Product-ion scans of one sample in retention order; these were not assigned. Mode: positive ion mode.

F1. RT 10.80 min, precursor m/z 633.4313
87.045 (13), 123.046 (15), 137.065 (16), 151.108 (15), 163.110 (13), 241.072 (24), 249.099 (12), 250.120 (16), 250.252 (15), 250.305 (12), 262.257 (12), 263.166 (15), 264.271 (15), 293.169 (16), 300.695 (12), 304.981 (17), 363.289 (14), 435.262 (13), 435.291 (14), 484.187 (19), 501.405 (13), 512.757 (15), 521.302 (34), 522.313 (15), 525.311 (16), 631.404 (24), 631.595 (12), 633.432 (100)

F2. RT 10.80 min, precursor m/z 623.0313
95.083 (14), 99.994 (16), 123.130 (14), 165.882 (15), 204.980 (14), 236.237 (20), 264.268 (32), 290.158 (17), 312.923 (18), 327.172 (15), 352.952 (16), 353.967 (21), 364.730 (13), 395.145 (13), 395.971 (13), 415.753 (14), 415.968 (15), 475.998 (19), 477.992 (32), 485.286 (13), 540.009 (100), 541.015 (15), 558.017 (23), 559.034 (19), 619.366 (15), 619.534 (13), 621.411 (14), 623.033 (52)

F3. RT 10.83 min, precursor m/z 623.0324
123.111 (21), 134.056 (17), 250.248 (18), 263.963 (21), 264.271 (36), 287.960 (21), 330.326 (19), 331.956 (31), 337.295 (17), 352.008 (19), 365.973 (18), 391.975 (20), 393.973 (39), 415.971 (60), 417.364 (19), 433.456 (17), 456.005 (50), 475.994 (26), 477.992 (25), 540.010 (81), 558.011 (62), 619.364 (33), 619.446 (27), 620.372 (26), 620.454 (23), 621.360 (23), 621.395 (18), 623.032 (100)

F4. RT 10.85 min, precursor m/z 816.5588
146.978 (13), 184.073 (61), 203.089 (19), 216.148 (17), 238.095 (13), 267.118 (13), 311.290 (15), 323.109 (12), 362.156 (25), 373.253 (13), 397.190 (12), 398.213 (15), 434.375 (14), 439.240 (13), 502.140 (12), 578.520 (13), 616.597 (15), 673.625 (15), 754.515 (20), 754.616 (15), 756.541 (29), 763.504 (14), 805.809 (16), 813.548 (20), 814.358 (13), 814.538 (31), 815.030 (13), 816.557 (100)

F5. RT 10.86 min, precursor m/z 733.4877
82.944 (7), 87.045 (9), 98.987 (7), 99.081 (6), 145.027 (5), 157.121 (11), 175.136 (6), 184.073 (100), 185.075 (6), 233.170 (8), 251.187 (6), 294.205 (6), 306.869 (6), 315.142 (5), 319.206 (6), 497.363 (6), 582.414 (6), 589.515 (12), 589.572 (7), 590.520 (14), 591.525 (8), 591.537 (6), 591.557 (7), 667.440 (6), 730.521 (25), 731.529 (25), 731.600 (6), 733.485 (38)

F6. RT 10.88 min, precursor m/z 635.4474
107.050 (8), 110.049 (7), 137.067 (9), 137.135 (8), 145.085 (9), 157.943 (10), 175.166 (9), 262.258 (7), 264.265 (12), 283.258 (8), 363.262 (9), 393.183 (7), 410.275 (7), 446.145 (7), 477.311 (8), 521.309 (18), 521.388 (7), 523.326 (16), 524.327 (10), 528.354 (7), 577.367 (7), 579.384 (11), 603.918 (7), 632.467 (10), 632.603 (10), 633.435 (50), 633.607 (9), 635.450 (100)

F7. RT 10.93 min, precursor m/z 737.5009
98.985 (10), 120.964 (15), 164.008 (31), 184.075 (100), 185.076 (9), 185.985 (10), 186.134 (11), 193.078 (11), 195.096 (11), 239.059 (10), 269.097 (10), 277.083 (9), 295.082 (11), 312.076 (11), 396.197 (11), 569.317 (11), 577.515 (12), 578.515 (14), 597.501 (14), 599.506 (12), 623.377 (22), 676.515 (10), 680.468 (10), 681.467 (14), 697.476 (16), 734.512 (31), 735.498 (69), 735.609 (12)

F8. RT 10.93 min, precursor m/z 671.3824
87.042 (7), 120.972 (9), 123.122 (7), 185.155 (9), 190.092 (8), 191.176 (9), 204.085 (9), 241.117 (7), 250.148 (9), 289.170 (8), 291.019 (8), 303.102 (7), 315.174 (9), 333.204 (7), 343.221 (9), 349.116 (8), 354.231 (7), 364.055 (7), 403.269 (7), 524.419 (8), 549.482 (8), 553.401 (8), 599.365 (8), 667.435 (7), 667.545 (8), 668.430 (9), 669.419 (7), 671.382 (100)

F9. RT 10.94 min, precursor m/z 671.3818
120.105 (11), 135.119 (9), 153.091 (9), 187.859 (9), 203.126 (11), 249.159 (9), 278.255 (10), 287.004 (10), 312.287 (9), 313.239 (11), 314.186 (9), 341.305 (9), 380.334 (11), 386.335 (9), 432.335 (11), 455.396 (10), 529.218 (9), 531.320 (10), 575.550 (9), 577.512 (11), 592.493 (9), 625.540 (10), 629.359 (11), 629.499 (8), 634.967 (9), 669.424 (9), 669.665 (9), 671.383 (100)

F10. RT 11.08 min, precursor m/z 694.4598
87.040 (24), 123.122 (36), 272.165 (26), 307.109 (29), 314.181 (27), 415.208 (29), 459.278 (25), 471.264 (34), 472.265 (54), 520.362 (25), 548.298 (26), 551.508 (83), 552.507 (35), 553.515 (38), 555.629 (24), 565.302 (53), 597.483 (30), 603.358 (47), 621.369 (87), 622.374 (33), 623.383 (45), 660.426 (27), 677.431 (100), 678.431 (83), 679.446 (50), 691.450 (27), 691.486 (34), 692.920 (26)

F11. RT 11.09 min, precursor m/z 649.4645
108.083 (7), 167.111 (7), 187.105 (7), 193.046 (7), 211.060 (11), 213.075 (16), 214.078 (7), 218.129 (8), 262.252 (12), 263.255 (10), 264.269 (46), 265.271 (17), 280.266 (7), 282.277 (12), 286.144 (8), 287.143 (12), 365.191 (9), 477.315 (9), 534.335 (7), 535.326 (24), 537.338 (26), 538.343 (12), 539.362 (7), 594.339 (7), 612.690 (8), 647.445 (45), 647.632 (8), 649.465 (100)

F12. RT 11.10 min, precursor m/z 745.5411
117.098 (14), 164.012 (18), 175.134 (17), 179.050 (17), 184.068 (24), 189.131 (13), 195.007 (13), 223.096 (24), 247.124 (14), 251.089 (18), 255.973 (14), 266.264 (16), 269.102 (14), 269.136 (16), 291.216 (13), 417.238 (15), 460.258 (14), 463.052 (13), 503.295 (14), 551.392 (13), 600.504 (15), 603.528 (15), 605.547 (15), 632.420 (28), 701.417 (18), 742.396 (13), 742.530 (25), 745.538 (100)

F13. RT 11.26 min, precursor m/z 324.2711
92.001 (14), 99.009 (7), 112.020 (12), 113.023 (13), 120.042 (15), 126.037 (11), 127.039 (13), 128.053 (9), 137.091 (6), 137.881 (9), 155.078 (8), 168.086 (9), 190.034 (8), 202.874 (8), 210.896 (5), 220.064 (8), 220.867 (5), 252.170 (8), 282.141 (8), 322.257 (9), 322.289 (9), 324.271 (100)

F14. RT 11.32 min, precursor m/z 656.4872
89.056 (16), 135.002 (14), 157.117 (12), 179.070 (14), 190.121 (13), 202.105 (13), 225.076 (17), 226.083 (11), 265.127 (16), 284.820 (11), 386.297 (14), 433.237 (12), 434.248 (11), 484.381 (13), 492.385 (13), 501.362 (12), 509.271 (15), 517.414 (15), 544.359 (37), 546.384 (32), 549.285 (14), 559.502 (14), 574.650 (12), 593.467 (12), 631.926 (12), 637.550 (16), 653.591 (13), 656.487 (100)

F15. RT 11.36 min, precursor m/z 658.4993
64.037 (6), 133.068 (6), 177.095 (5), 179.071 (7), 225.074 (18), 227.087 (5), 240.166 (5), 250.185 (5), 255.137 (5), 375.110 (5), 414.247 (5), 419.359 (5), 432.234 (9), 434.250 (6), 477.313 (5), 544.358 (18), 545.356 (12), 546.377 (32), 547.375 (9), 549.332 (8), 601.443 (10), 654.921 (5), 656.193 (6), 656.422 (5), 656.482 (59), 656.546 (6), 656.599 (8), 658.500 (100)

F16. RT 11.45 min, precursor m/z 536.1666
147.063 (24), 147.989 (16), 149.045 (37), 221.139 (14), 223.062 (14), 238.224 (15), 262.254 (30), 264.265 (30), 268.116 (15), 281.052 (20), 281.281 (16), 282.055 (19), 282.277 (65), 283.284 (22), 297.078 (16), 299.063 (100), 299.305 (21), 300.058 (46), 301.054 (22), 359.029 (31), 415.037 (32), 416.039 (25), 417.036 (22), 435.971 (18), 469.796 (16), 471.797 (15), 472.799 (14), 503.110 (30)

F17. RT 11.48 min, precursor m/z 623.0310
139.095 (16), 262.252 (28), 264.268 (30), 265.311 (15), 277.212 (16), 282.268 (16), 287.954 (18), 290.917 (16), 439.199 (45), 439.273 (16), 455.997 (19), 475.990 (27), 477.989 (30), 495.270 (100), 496.267 (37), 540.000 (63), 540.993 (27), 551.326 (58), 552.330 (36), 558.015 (37), 604.065 (17), 607.387 (48), 607.499 (16), 608.390 (16), 619.441 (16), 620.370 (30), 621.393 (16), 623.030 (80)

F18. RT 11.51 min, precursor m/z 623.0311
234.179 (22), 251.250 (24), 262.247 (24), 264.272 (30), 371.229 (28), 383.137 (24), 435.986 (24), 439.194 (36), 455.992 (32), 460.993 (23), 475.997 (38), 477.986 (26), 495.269 (82), 496.269 (49), 496.320 (26), 538.091 (26), 540.000 (100), 548.433 (30), 551.322 (69), 552.330 (30), 558.018 (66), 583.010 (25), 607.393 (49), 620.380 (45), 620.433 (25), 620.544 (22), 621.423 (28), 623.036 (76)

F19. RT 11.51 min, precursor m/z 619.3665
117.094 (16), 145.013 (15), 212.030 (12), 229.933 (13), 248.996 (23), 262.258 (19), 263.286 (12), 264.275 (13), 282.313 (12), 325.269 (12), 341.349 (14), 351.962 (14), 357.719 (12), 373.957 (13), 413.972 (16), 455.998 (27), 475.996 (19), 477.989 (28), 505.836 (12), 509.258 (15), 521.483 (14), 540.004 (27), 559.013 (13), 568.003 (12), 579.014 (12), 616.475 (13), 617.380 (13), 619.369 (100)

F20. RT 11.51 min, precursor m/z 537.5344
95.005 (13), 124.935 (16), 147.067 (14), 149.045 (15), 151.050 (15), 208.872 (15), 227.049 (17), 231.779 (14), 239.087 (18), 253.049 (12), 256.262 (18), 259.164 (19), 262.253 (24), 264.267 (52), 268.263 (15), 281.055 (22), 281.292 (28), 282.278 (100), 283.032 (13), 283.278 (19), 284.288 (21), 299.062 (50), 299.302 (30), 300.068 (19), 300.307 (23), 311.299 (13), 371.166 (16), 489.814 (19)

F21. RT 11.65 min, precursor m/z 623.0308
123.990 (18), 228.973 (17), 262.256 (23), 264.269 (36), 265.268 (18), 266.280 (18), 280.268 (18), 281.281 (18), 331.953 (18), 351.968 (40), 359.405 (24), 393.981 (19), 395.959 (18), 410.984 (17), 433.990 (25), 437.854 (19), 457.980 (23), 477.991 (48), 516.326 (17), 540.007 (51), 558.016 (24), 573.354 (20), 607.612 (18), 619.365 (48), 620.380 (17), 621.372 (19), 621.499 (17), 623.033 (100)

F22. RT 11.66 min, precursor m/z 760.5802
86.982 (8), 149.046 (7), 184.073 (100), 185.075 (7), 221.084 (11), 225.063 (7), 229.135 (7), 265.117 (7), 269.302 (6), 281.050 (11), 299.060 (19), 341.019 (7), 345.981 (8), 355.063 (7), 359.033 (8), 361.036 (7), 373.272 (7), 387.340 (7), 417.039 (9), 430.079 (6), 433.046 (7), 496.353 (10), 500.267 (6), 503.107 (15), 589.386 (7), 660.606 (7), 756.520 (7), 757.543 (7)

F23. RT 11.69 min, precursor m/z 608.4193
87.044 (15), 130.102 (7), 151.111 (5), 175.130 (5), 247.167 (6), 255.229 (7), 262.918 (7), 264.273 (6), 269.296 (6), 271.267 (6), 281.298 (5), 283.276 (5), 313.275 (5), 355.009 (5), 367.340 (5), 379.381 (5), 393.397 (6), 417.189 (5), 422.321 (5), 435.283 (5), 495.282 (5), 551.640 (5), 564.549 (5), 564.984 (5), 605.381 (13), 606.305 (8), 606.401 (9), 608.421 (100)

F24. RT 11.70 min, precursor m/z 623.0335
117.103 (24), 165.941 (21), 269.929 (29), 274.936 (20), 290.931 (24), 309.224 (22), 316.948 (21), 323.186 (20), 330.199 (23), 331.952 (32), 351.956 (20), 416.966 (22), 432.360 (21), 455.999 (20), 475.996 (20), 477.975 (21), 496.331 (31), 539.999 (67), 540.103 (21), 546.154 (22), 558.027 (39), 559.024 (24), 585.498 (24), 596.487 (33), 619.598 (20), 620.368 (100), 621.345 (20), 623.031 (69)

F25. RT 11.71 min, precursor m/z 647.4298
82.941 (6), 233.189 (7), 240.997 (6), 242.282 (6), 262.254 (6), 264.266 (9), 264.302 (6), 265.275 (10), 281.268 (6), 282.276 (6), 283.265 (7), 333.161 (8), 373.895 (6), 403.399 (6), 429.780 (6), 479.432 (8), 555.784 (7), 570.915 (6), 577.426 (6), 586.427 (10), 606.511 (6), 608.420 (100), 609.424 (57), 609.495 (6), 645.323 (6), 645.500 (6), 645.555 (6), 647.427 (30)

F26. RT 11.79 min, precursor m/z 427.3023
162.051 (9), 165.086 (10), 176.138 (10), 189.155 (7), 208.958 (7), 241.107 (9), 268.077 (10), 311.300 (7), 327.053 (12), 354.365 (13), 357.143 (11), 367.247 (8), 368.399 (9), 383.273 (6), 408.288 (10), 409.321 (8), 413.223 (8), 424.365 (8), 425.152 (8), 427.301 (100)

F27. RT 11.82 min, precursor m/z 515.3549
97.100 (15), 142.105 (10), 149.063 (14), 210.084 (17), 230.245 (15), 256.262 (15), 282.861 (20), 291.077 (15), 319.783 (16), 353.203 (13), 369.103 (16), 379.393 (9), 425.317 (13), 461.740 (11), 469.300 (22), 471.289 (19), 471.341 (10), 473.185 (14), 473.267 (10), 475.419 (11), 499.397 (13), 508.774 (16), 512.408 (9), 512.509 (13), 513.404 (19), 513.418 (20), 513.551 (9), 515.350 (100)

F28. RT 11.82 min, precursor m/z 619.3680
115.092 (22), 125.126 (20), 125.990 (20), 152.141 (19), 228.967 (19), 250.265 (23), 263.254 (19), 283.901 (19), 289.946 (21), 310.008 (20), 351.961 (28), 411.969 (24), 413.987 (20), 415.979 (30), 445.332 (20), 447.289 (20), 455.982 (21), 475.995 (30), 477.996 (29), 511.584 (19), 516.330 (19), 539.924 (23), 540.009 (41), 558.016 (46), 573.371 (25), 617.453 (29), 617.581 (24), 619.366 (100)

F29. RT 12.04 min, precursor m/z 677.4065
84.087 (14), 111.079 (15), 117.090 (14), 181.080 (13), 233.109 (13), 255.223 (11), 292.295 (17), 316.283 (13), 335.224 (13), 341.216 (12), 352.250 (14), 373.030 (12), 398.332 (12), 431.261 (16), 457.256 (17), 482.369 (11), 499.364 (13), 511.257 (16), 544.500 (12), 565.370 (15), 567.324 (18), 577.511 (12), 631.400 (13), 659.467 (11), 674.669 (12), 675.516 (14), 675.649 (24), 677.403 (100)

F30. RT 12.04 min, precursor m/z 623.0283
146.157 (25), 175.135 (24), 241.212 (17), 263.262 (15), 278.232 (15), 282.212 (15), 294.178 (15), 308.336 (14), 338.234 (16), 384.961 (19), 411.984 (15), 475.999 (16), 532.621 (17), 540.001 (17), 540.033 (17), 553.293 (14), 554.346 (15), 559.525 (17), 619.371 (27), 619.509 (17), 619.600 (17), 620.365 (43), 620.522 (19), 620.575 (18), 621.117 (17), 621.281 (17), 621.427 (30), 623.032 (100)

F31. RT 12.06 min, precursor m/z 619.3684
101.059 (20), 183.064 (19), 191.957 (17), 208.887 (22), 246.927 (20), 309.294 (20), 310.988 (17), 345.730 (18), 352.945 (25), 354.938 (17), 372.306 (18), 386.253 (20), 391.971 (19), 393.987 (37), 403.355 (18), 413.996 (18), 417.344 (17), 437.372 (22), 455.993 (37), 478.977 (18), 496.907 (17), 540.021 (49), 558.501 (20), 575.078 (25), 603.494 (19), 617.467 (27), 617.534 (20), 619.366 (100)

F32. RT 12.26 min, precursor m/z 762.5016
85.098 (13), 86.098 (12), 98.985 (10), 124.994 (10), 157.121 (13), 184.073 (100), 184.887 (11), 185.076 (11), 185.117 (12), 186.085 (12), 222.089 (10), 275.242 (10), 278.046 (11), 299.065 (10), 301.060 (12), 320.955 (12), 336.123 (12), 357.071 (12), 415.223 (11), 430.146 (13), 457.285 (12), 464.986 (11), 481.252 (11), 496.255 (11), 702.530 (13), 719.249 (11), 760.571 (25), 762.510 (68)

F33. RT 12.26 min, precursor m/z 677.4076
82.944 (11), 97.095 (14), 114.095 (10), 123.042 (10), 180.986 (10), 183.070 (11), 203.123 (10), 229.749 (9), 264.270 (19), 266.988 (9), 276.150 (9), 324.215 (10), 341.161 (10), 357.150 (10), 495.285 (10), 511.299 (10), 527.344 (13), 532.534 (11), 552.395 (10), 554.448 (10), 563.386 (10), 631.398 (12), 632.263 (9), 638.411 (10), 660.723 (10), 661.612 (10), 675.642 (10), 677.404 (100)

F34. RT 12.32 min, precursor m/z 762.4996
164.008 (16), 184.072 (80), 184.096 (14), 205.931 (11), 216.057 (14), 285.281 (13), 299.058 (14), 314.228 (11), 355.150 (12), 357.063 (11), 369.307 (11), 418.220 (11), 430.921 (11), 432.238 (14), 441.232 (12), 480.242 (20), 603.536 (13), 647.458 (15), 651.419 (12), 659.353 (16), 663.643 (10), 679.442 (11), 758.575 (19), 759.527 (12), 759.560 (12), 760.497 (11), 760.577 (13), 762.497 (100)

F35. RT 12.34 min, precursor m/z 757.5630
98.985 (10), 145.082 (11), 146.981 (15), 164.005 (11), 184.070 (100), 185.076 (11), 194.995 (11), 203.125 (10), 206.108 (10), 313.121 (12), 416.039 (12), 444.125 (16), 543.468 (11), 551.090 (11), 554.834 (10), 564.413 (10), 565.566 (12), 573.350 (10), 573.482 (10), 644.354 (11), 644.425 (11), 673.484 (11), 682.620 (10), 713.474 (12), 746.828 (10), 754.508 (16), 755.502 (20), 757.569 (42)

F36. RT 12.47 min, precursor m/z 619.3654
91.050 (29), 207.097 (31), 216.926 (38), 247.908 (29), 247.955 (36), 272.978 (31), 288.991 (33), 311.062 (29), 333.952 (35), 339.866 (50), 386.984 (45), 393.952 (48), 413.980 (76), 416.963 (31), 436.005 (34), 447.393 (40), 455.995 (34), 477.990 (41), 488.325 (32), 515.317 (36), 540.006 (91), 558.010 (41), 560.498 (57), 562.500 (32), 573.444 (37), 616.140 (36), 617.497 (31), 619.364 (100)

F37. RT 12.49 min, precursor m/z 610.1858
115.087 (18), 147.066 (17), 149.045 (29), 151.042 (10), 167.057 (15), 221.085 (18), 222.083 (18), 239.096 (37), 240.097 (10), 267.001 (17), 281.053 (15), 282.052 (7), 283.048 (9), 285.009 (42), 287.009 (10), 299.061 (49), 300.067 (8), 301.060 (8), 323.270 (10), 326.966 (11), 344.983 (11), 355.071 (100), 356.070 (46), 357.065 (34), 358.069 (7), 415.040 (14), 418.996 (19), 610.182 (10)

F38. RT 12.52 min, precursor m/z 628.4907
226.951 (8), 297.091 (8), 325.252 (8), 337.278 (10), 388.199 (11), 560.504 (100), 560.580 (9), 560.958 (9), 561.297 (8), 561.511 (43), 561.562 (10), 562.504 (14), 563.493 (7), 565.056 (11), 565.387 (7), 566.683 (7), 570.404 (10), 583.510 (8), 593.512 (7), 608.237 (7), 610.583 (7), 625.297 (12), 625.686 (8), 626.363 (10), 626.398 (7), 626.497 (8), 626.577 (10), 626.654 (15)

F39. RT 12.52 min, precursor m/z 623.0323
131.091 (28), 206.972 (33), 248.060 (23), 264.261 (24), 274.934 (25), 286.978 (27), 306.936 (30), 349.957 (27), 368.088 (27), 390.097 (25), 393.979 (27), 395.969 (30), 415.980 (34), 471.022 (26), 475.992 (25), 477.986 (40), 540.010 (88), 540.997 (29), 559.024 (26), 560.504 (100), 561.502 (31), 562.501 (32), 619.368 (46), 619.615 (30), 620.359 (86), 620.457 (23), 620.608 (32), 623.032 (98)

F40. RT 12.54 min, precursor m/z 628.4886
90.978 (9), 117.961 (7), 179.175 (5), 193.152 (6), 201.114 (5), 218.922 (4), 220.962 (7), 227.172 (6), 233.174 (5), 239.736 (5), 264.269 (6), 266.281 (5), 292.700 (5), 432.075 (5), 442.396 (5), 498.593 (5), 524.442 (5), 540.501 (6), 559.075 (5), 560.503 (100), 561.505 (58), 561.620 (7), 562.514 (7), 563.512 (7), 569.330 (5), 593.521 (5), 625.323 (6), 625.434 (5)

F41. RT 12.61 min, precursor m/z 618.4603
73.886 (16), 80.950 (18), 87.045 (12), 137.070 (13), 183.994 (19), 262.167 (13), 303.189 (12), 312.982 (12), 364.309 (12), 373.964 (16), 387.226 (18), 399.241 (12), 437.904 (13), 470.347 (14), 477.985 (20), 495.999 (14), 519.301 (14), 540.002 (29), 550.664 (13), 560.501 (100), 561.501 (41), 564.331 (15), 573.356 (12), 593.384 (12), 594.420 (18), 615.574 (30), 615.798 (13), 616.591 (18)

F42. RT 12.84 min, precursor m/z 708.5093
184.089 (15), 190.133 (11), 242.282 (14), 258.169 (11), 260.166 (11), 286.140 (12), 304.157 (19), 322.160 (14), 323.165 (17), 439.328 (13), 449.389 (13), 462.308 (17), 495.264 (36), 496.272 (18), 497.261 (14), 551.327 (100), 552.339 (37), 592.417 (12), 607.388 (84), 608.397 (48), 611.535 (12), 640.409 (11), 662.581 (11), 663.448 (19), 664.455 (49), 665.452 (23), 666.474 (11), 706.437 (13)

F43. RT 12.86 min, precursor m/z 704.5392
109.096 (14), 129.122 (10), 190.146 (14), 203.129 (11), 245.118 (16), 246.121 (13), 255.156 (12), 286.141 (16), 287.162 (12), 305.158 (21), 357.072 (11), 439.198 (18), 445.440 (14), 495.266 (35), 495.343 (16), 551.330 (39), 552.332 (16), 604.524 (10), 605.531 (12), 605.568 (11), 607.388 (100), 607.476 (12), 608.383 (11), 639.480 (10), 663.453 (29), 664.439 (16), 702.413 (26), 704.549 (10)

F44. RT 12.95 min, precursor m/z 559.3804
87.047 (23), 110.034 (23), 184.998 (20), 264.276 (22), 408.336 (18), 457.281 (15), 513.346 (26), 515.320 (16), 516.323 (25), 517.896 (15), 545.576 (17), 552.638 (10), 554.677 (14), 556.551 (16), 556.593 (12), 557.414 (13), 557.449 (14), 559.378 (100)

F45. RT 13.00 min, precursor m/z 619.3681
101.099 (14), 116.075 (15), 137.068 (12), 157.119 (12), 162.948 (15), 199.109 (18), 248.165 (11), 252.269 (13), 264.266 (43), 265.286 (12), 265.986 (16), 273.856 (17), 282.282 (11), 297.190 (13), 337.365 (11), 347.999 (11), 351.945 (14), 415.968 (24), 455.983 (11), 475.986 (13), 537.395 (11), 540.007 (25), 558.016 (28), 559.239 (11), 573.350 (17), 577.035 (14), 616.592 (24), 619.366 (100)

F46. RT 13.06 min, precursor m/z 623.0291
82.063 (31), 115.074 (27), 121.100 (23), 125.985 (22), 131.005 (29), 138.088 (39), 142.940 (26), 151.112 (27), 264.265 (51), 265.270 (22), 267.936 (24), 282.094 (25), 282.276 (52), 288.939 (24), 306.032 (23), 331.946 (42), 339.359 (30), 375.972 (22), 476.004 (44), 501.368 (22), 540.002 (57), 558.103 (25), 579.058 (22), 620.367 (48), 620.478 (28), 620.523 (23), 621.366 (38), 623.030 (100)

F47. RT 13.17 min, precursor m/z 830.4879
81.890 (6), 109.074 (6), 123.112 (6), 124.088 (9), 146.809 (6), 148.083 (8), 155.923 (6), 165.111 (34), 166.097 (100), 167.098 (10), 172.091 (6), 184.075 (41), 185.080 (7), 232.893 (6), 264.262 (11), 283.022 (7), 648.577 (5), 650.632 (6), 686.440 (6), 687.631 (11), 688.632 (5), 707.568 (6), 747.486 (7), 762.501 (18), 763.498 (19), 764.493 (13), 766.560 (5), 776.587 (6)

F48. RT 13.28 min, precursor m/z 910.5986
108.015 (10), 162.075 (37), 243.282 (12), 247.169 (11), 248.165 (9), 265.010 (10), 283.019 (14), 301.147 (11), 313.267 (11), 315.269 (9), 315.315 (12), 326.802 (10), 335.090 (9), 339.283 (19), 381.032 (11), 532.691 (12), 533.641 (11), 577.518 (100), 578.525 (17), 580.549 (11), 603.250 (12), 626.515 (9), 628.536 (9), 655.273 (9), 657.642 (10), 780.505 (9), 908.351 (9), 910.595 (14)

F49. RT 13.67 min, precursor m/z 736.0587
66.072 (12), 95.083 (9), 115.040 (10), 116.036 (11), 185.074 (13), 268.058 (9), 303.854 (16), 343.947 (15), 345.002 (11), 413.956 (9), 433.870 (10), 465.815 (11), 477.840 (10), 524.387 (13), 532.439 (12), 540.861 (10), 544.200 (13), 549.876 (10), 556.910 (16), 644.015 (100), 644.099 (14), 645.013 (23), 645.712 (11), 658.810 (13), 677.037 (9), 687.047 (12), 693.381 (9), 713.962 (12)

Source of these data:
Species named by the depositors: Homo sapiens
Mass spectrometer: maXis
Preparation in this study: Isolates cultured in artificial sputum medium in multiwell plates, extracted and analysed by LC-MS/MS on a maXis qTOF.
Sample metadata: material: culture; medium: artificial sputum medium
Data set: CF Strains ASM Media
Tags: Cystic Fibrosis, isolates, pathogen
